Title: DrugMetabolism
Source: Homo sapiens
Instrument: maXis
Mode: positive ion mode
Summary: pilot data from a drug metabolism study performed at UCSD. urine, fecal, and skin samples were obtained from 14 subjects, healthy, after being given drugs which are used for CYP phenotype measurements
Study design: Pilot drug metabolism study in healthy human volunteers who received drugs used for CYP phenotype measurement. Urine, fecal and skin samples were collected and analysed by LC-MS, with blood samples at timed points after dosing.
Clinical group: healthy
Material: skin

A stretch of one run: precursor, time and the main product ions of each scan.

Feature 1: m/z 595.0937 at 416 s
108.082 100; 137.105 93; 117.086 90; 175.133 70; 447.291 55; 215.148 52; 166.128 48; 99.076 40; 195.145 39; 233.179 36; 186.122 33; 195.802 33; 310.313 32; 81.027 30; 505.331 29; 235.163 24; 101.093 23; 564.386 22; 204.144 20; 390.245 20; 563.374 19; 157.106 18

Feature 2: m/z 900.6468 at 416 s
900.646 100; 186.125 30; 447.293 24; 621.420 24; 505.331 24; 679.458 23; 795.545 21; 853.586 17; 737.503 17; 233.173 15; 244.165 15; 563.376 15; 680.460 13; 215.144 11; 175.135 10; 264.180 10; 445.276 10; 892.135 10; 738.507 10; 99.075 10; 159.134 10; 899.125 10

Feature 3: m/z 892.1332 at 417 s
186.123 100; 273.187 100; 244.166 90; 215.144 87; 302.208 87; 117.088 79; 175.131 67; 331.228 65; 621.417 56; 795.546 54; 233.174 52; 505.338 51; 101.091 51; 563.378 49; 447.293 48; 737.503 48; 679.461 47; 389.254 44; 360.250 44; 302.709 43; 853.583 42; 99.076 42

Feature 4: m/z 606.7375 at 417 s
227.199 100; 137.103 38; 193.774 36; 175.133 35; 117.086 32; 232.113 31; 155.073 30; 357.202 27; 174.069 25; 233.134 25; 597.304 23; 203.093 22; 249.058 21; 233.111 20; 290.154 19; 186.123 18; 386.213 17; 251.816 17; 261.131 16; 108.083 16; 97.061 15; 365.142 15

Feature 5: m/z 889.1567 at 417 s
244.166 100; 117.087 90; 186.122 86; 563.380 84; 302.209 83; 679.458 79; 505.335 76; 273.187 75; 737.503 73; 215.144 71; 621.417 67; 331.229 64; 175.130 63; 795.538 61; 447.293 58; 389.251 58; 233.175 53; 853.585 42; 360.247 41; 157.120 40; 887.602 39; 115.070 39

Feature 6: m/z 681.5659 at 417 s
365.136 100; 337.105 55; 681.566 49; 366.139 24; 338.112 9; 117.088 7; 137.105 6; 233.175 5; 367.140 5; 625.379 5; 175.133 4; 569.318 4; 513.254 3; 87.039 3; 309.259 2; 99.074 2; 166.126 2; 679.528 2; 157.118 2; 231.154 2; 291.217 2; 115.073 2

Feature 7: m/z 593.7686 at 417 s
108.080 100; 117.089 68; 175.131 56; 137.102 43; 99.077 42; 233.172 29; 389.251 28; 563.374 28; 215.144 27; 166.127 27; 195.150 21; 195.802 20; 157.122 20; 224.169 19; 87.040 19; 447.296 19; 302.203 18; 398.267 18; 505.331 17; 115.073 16; 186.125 16; 448.297 13

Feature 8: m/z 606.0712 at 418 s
227.200 100; 193.771 52; 155.078 51; 213.118 48; 117.087 35; 204.091 32; 357.201 30; 186.122 28; 365.134 27; 233.131 27; 261.133 24; 232.112 23; 290.153 23; 194.108 22; 358.198 22; 603.464 22; 203.091 21; 262.136 20; 603.498 19; 328.176 18; 319.180 16; 271.161 16

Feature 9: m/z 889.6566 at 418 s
273.186 100; 679.461 94; 186.124 88; 244.166 86; 117.088 79; 233.173 73; 621.417 72; 175.131 70; 447.294 66; 215.144 62; 99.076 60; 795.551 58; 302.209 57; 505.338 57; 563.381 55; 157.102 54; 737.508 52; 389.257 50; 115.073 48; 331.225 47; 853.588 43; 622.422 35

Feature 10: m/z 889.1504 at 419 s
215.143 100; 273.186 96; 244.167 87; 175.129 76; 117.087 74; 302.208 72; 331.226 63; 679.458 63; 505.338 61; 737.506 57; 563.378 55; 186.120 54; 795.542 52; 447.295 49; 621.419 48; 157.118 46; 389.256 46; 99.076 45; 233.173 43; 157.101 39; 206.138 29; 360.250 29

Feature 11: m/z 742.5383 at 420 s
117.088 100; 175.130 70; 233.175 60; 115.073 53; 157.122 40; 291.215 34; 137.104 32; 108.081 31; 99.075 30; 661.489 23; 101.090 20; 367.271 19; 87.038 19; 234.178 19; 740.518 16; 599.434 15; 309.268 14; 176.136 13; 461.363 12; 407.299 12; 433.295 11; 159.138 11

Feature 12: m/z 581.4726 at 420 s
581.479 100; 578.658 16; 558.017 11; 281.244 10; 579.505 10; 263.232 8; 579.665 7; 309.278 7; 411.360 7; 563.501 6; 322.310 5; 578.397 5; 283.260 5; 299.254 5; 412.384 5; 272.173 4; 579.167 4; 227.212 4; 151.941 4; 265.137 4; 579.402 4; 293.146 4

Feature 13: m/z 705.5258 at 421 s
365.137 100; 309.278 25; 175.132 23; 117.085 23; 366.141 20; 115.107 19; 283.262 18; 173.156 14; 157.120 12; 133.083 10; 233.179 7; 146.103 7; 155.081 7; 297.282 7; 101.093 6; 397.379 6; 171.107 6; 262.202 6; 625.419 6; 337.241 6; 702.619 6; 234.179 5

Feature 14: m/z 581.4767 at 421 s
581.477 100; 579.495 18; 412.384 7; 579.656 6; 309.282 5; 558.023 5; 578.672 4; 251.043 4; 561.452 4; 579.606 4; 411.367 4; 579.916 3; 113.093 3; 320.176 3; 159.117 3; 117.960 3; 177.134 3; 201.013 3; 500.980 3; 579.176 3; 115.954 3; 298.348 3

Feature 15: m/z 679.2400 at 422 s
365.137 100; 337.105 57; 366.138 43; 283.261 17; 338.110 7; 367.142 5; 117.090 4; 676.595 4; 337.059 4; 115.070 3; 255.236 3; 133.082 3; 677.485 3; 365.085 3; 244.087 2; 473.836 2; 311.885 2; 233.179 2; 141.136 2; 189.014 2; 517.242 2; 538.403 2

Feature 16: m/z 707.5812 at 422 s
365.136 100; 707.580 91; 366.138 26; 117.089 18; 241.211 7; 175.133 7; 173.153 6; 115.106 5; 311.311 5; 97.065 4; 227.201 4; 313.193 4; 234.175 4; 99.078 4; 638.408 4; 227.099 4; 337.100 4; 393.143 4; 203.173 3; 259.842 3; 284.266 3; 305.175 3

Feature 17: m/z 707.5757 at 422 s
365.136 100; 707.580 96; 366.141 25; 115.110 7; 117.088 7; 283.258 7; 227.200 7; 173.151 6; 292.225 4; 87.037 4; 175.128 4; 701.607 4; 705.483 4; 241.828 4; 284.266 4; 679.459 4; 157.122 3; 705.143 3; 226.221 3; 563.383 3; 322.243 3; 518.324 3

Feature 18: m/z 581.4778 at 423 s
581.474 100; 411.361 14; 579.497 10; 579.665 8; 262.250 8; 309.287 7; 578.657 5; 412.349 5; 562.525 5; 579.351 4; 562.558 4; 579.549 4; 413.376 4; 273.044 4; 415.050 3; 431.281 3; 469.005 3; 269.109 3; 327.339 3; 335.034 3; 396.381 3; 578.897 3

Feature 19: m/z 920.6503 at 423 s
917.123 100; 916.616 98; 273.186 69; 917.617 68; 302.208 59; 175.133 55; 244.167 46; 117.087 45; 243.155 33; 918.121 32; 563.377 30; 101.090 30; 186.122 30; 389.253 27; 272.178 26; 505.349 25; 737.500 24; 233.173 24; 215.143 21; 917.682 21; 157.117 20; 159.137 19

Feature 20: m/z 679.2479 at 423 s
365.137 100; 337.104 40; 366.138 30; 338.108 14; 283.262 9; 367.137 4; 339.109 3; 87.040 2; 284.274 2; 412.422 2; 633.054 1; 157.129 1; 628.073 1; 677.523 1; 676.360 1; 396.165 1; 677.443 1; 105.034 1; 108.082 1; 506.332 1; 584.970 1; 115.960 1

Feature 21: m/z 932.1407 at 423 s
932.144 100; 930.640 60; 929.164 12; 505.327 9; 117.088 8; 929.668 8; 930.173 7; 679.472 7; 273.182 6; 680.464 5; 928.163 4; 484.267 4; 293.204 4; 206.138 4; 272.186 4; 737.482 4; 445.288 3; 602.479 3; 738.499 3; 640.069 3; 796.596 3; 928.665 3

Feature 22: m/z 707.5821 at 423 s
707.583 100; 365.137 97; 366.138 30; 117.086 12; 175.132 11; 233.173 8; 215.153 6; 115.072 4; 196.143 4; 291.220 4; 380.773 3; 147.076 3; 337.118 3; 612.187 3; 283.256 3; 175.153 3; 395.377 3; 422.291 3; 700.912 3; 157.121 3; 243.097 3; 432.329 3

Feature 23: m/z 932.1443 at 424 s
932.146 100; 930.637 33; 929.172 14; 929.669 13; 930.175 7; 928.661 4; 928.166 4; 447.292 3; 737.502 3; 197.114 3; 679.464 2; 922.261 2; 117.088 2; 177.115 2; 359.248 2; 920.139 2; 215.165 2; 175.131 2; 505.331 2; 360.750 2; 927.690 2; 216.152 1

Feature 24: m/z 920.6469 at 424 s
917.121 100; 916.623 61; 917.627 55; 117.087 39; 244.167 29; 99.075 25; 175.131 23; 233.172 22; 737.498 21; 302.207 21; 447.296 18; 273.184 18; 157.119 17; 215.147 16; 795.534 16; 87.039 15; 679.461 15; 264.179 15; 389.253 14; 563.369 14; 619.404 13; 243.153 13

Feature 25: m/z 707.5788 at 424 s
707.580 100; 365.136 99; 117.087 20; 366.140 19; 367.139 14; 137.103 11; 269.245 7; 233.175 7; 175.132 7; 108.090 6; 99.074 5; 115.074 5; 705.823 4; 247.826 4; 357.258 4; 704.137 4; 87.056 4; 389.251 4; 705.551 4; 437.348 3; 205.195 3; 426.330 3

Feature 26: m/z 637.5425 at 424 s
637.536 100; 337.103 18; 325.199 14; 634.438 11; 634.091 6; 291.174 5; 299.035 5; 385.362 5; 618.541 5; 228.204 5; 174.065 5; 219.809 5; 635.563 5; 136.076 4; 151.137 4; 267.014 4; 622.708 4; 635.506 4; 321.028 4; 101.057 4; 107.078 4; 197.076 4

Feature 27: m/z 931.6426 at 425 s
931.642 100; 929.667 13; 929.163 12; 621.423 5; 175.127 3; 795.539 3; 737.498 3; 679.456 3; 101.090 3; 287.183 3; 853.584 3; 273.186 3; 186.119 3; 505.351 3; 928.141 3; 157.100 2; 215.142 2; 447.287 2; 928.667 2; 680.455 2; 331.732 2; 233.176 2

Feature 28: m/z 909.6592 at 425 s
175.130 100; 233.173 61; 117.085 51; 166.123 38; 101.091 34; 115.072 33; 99.075 30; 204.154 29; 291.214 25; 320.245 25; 258.163 24; 200.125 19; 108.083 18; 157.118 17; 231.162 16; 262.202 15; 195.147 15; 407.307 15; 234.178 14; 159.138 14; 173.116 13; 387.286 13

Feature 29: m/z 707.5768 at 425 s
707.581 100; 365.137 94; 366.136 16; 117.088 10; 137.104 8; 166.131 8; 175.130 6; 505.330 6; 108.082 5; 157.122 5; 367.141 4; 159.139 4; 157.097 4; 704.506 4; 99.077 4; 255.231 4; 351.153 4; 407.302 4; 233.196 4; 186.124 3; 195.802 3; 273.205 3

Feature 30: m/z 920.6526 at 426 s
917.120 100; 916.620 84; 302.208 67; 186.123 57; 244.167 51; 175.131 51; 99.076 43; 917.619 42; 273.186 40; 215.145 38; 117.087 36; 505.334 35; 389.260 35; 447.296 35; 621.426 31; 853.587 31; 233.172 30; 679.456 28; 563.375 27; 331.220 26; 302.708 26; 795.549 25
